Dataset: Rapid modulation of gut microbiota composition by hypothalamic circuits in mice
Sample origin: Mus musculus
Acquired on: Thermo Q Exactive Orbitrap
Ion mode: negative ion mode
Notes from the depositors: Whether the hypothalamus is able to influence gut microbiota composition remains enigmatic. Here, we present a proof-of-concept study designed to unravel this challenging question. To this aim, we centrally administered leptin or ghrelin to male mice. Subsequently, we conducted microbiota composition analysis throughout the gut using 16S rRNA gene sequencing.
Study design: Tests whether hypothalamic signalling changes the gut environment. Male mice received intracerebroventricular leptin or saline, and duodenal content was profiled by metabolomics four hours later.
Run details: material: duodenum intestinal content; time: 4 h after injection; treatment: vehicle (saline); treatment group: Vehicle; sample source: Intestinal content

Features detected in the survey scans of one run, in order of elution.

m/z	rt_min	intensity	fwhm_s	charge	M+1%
218.0359	14.62	7.6e5	19	-	-
154.9998	14.62	4.4e5	211	-	-
220.0330	14.62	2.7e5	19	-	-
229.0619	14.62	1.3e5	19	-	-
78.9584	14.62	9.4e4	19	-	-
272.0903	14.62	8.5e4	25	-	-
119.0248	14.62	6.8e4	41	-	-
133.0101	14.62	6.8e4	22	-	-
78.9594	14.62	6.2e4	19	-	-
128.0416	14.62	5.4e4	19	-	-
208.0550	14.62	4.9e4	16	-	-
167.0571	14.62	4.7e4	29	-	-
201.1139	14.62	3.9e4	42	-	-
72.0091	14.62	3.6e4	19	-	-
146.0293	14.68	5.8e5	90	-	-
228.0743	14.68	1.0e5	19	-	-
317.0103	14.68	6.4e4	22	-	-
401.1022	14.68	6.3e4	22	-	-
310.9318	14.68	4.3e4	54	-	-
90.9945	14.73	1.6e5	35	-	-
479.1178	14.73	1.0e5	29	-	-
148.0252	14.73	4.0e4	25	-	-
415.2699	14.73	3.6e4	48	-	-
167.0472	14.73	3.5e4	38	-	-
164.0295	14.73	3.1e4	35	-	-
267.1461	14.78	4.8e5	13	-	-
296.0517	14.78	2.1e5	32	-	-
73.9707	14.78	3.0e4	13	-	-
373.9950	14.78	2.8e4	22	-	-
245.0545	14.84	3.6e5	35	-	-
364.0392	14.84	5.6e4	13	-	-
306.0417	14.84	5.2e4	38	-	-
197.0572	14.84	3.9e4	83	-	-
129.9770	14.89	1.8e5	22	-	-
124.0416	14.89	7.5e4	218	-	-
320.1731	14.89	6.5e4	13	-	-
451.2707	14.89	4.5e4	35	-	-
146.9671	14.94	7.4e5	13	-	-
354.1787	14.94	4.0e5	13	-	-
71.0139	14.94	3.5e5	80	-	-
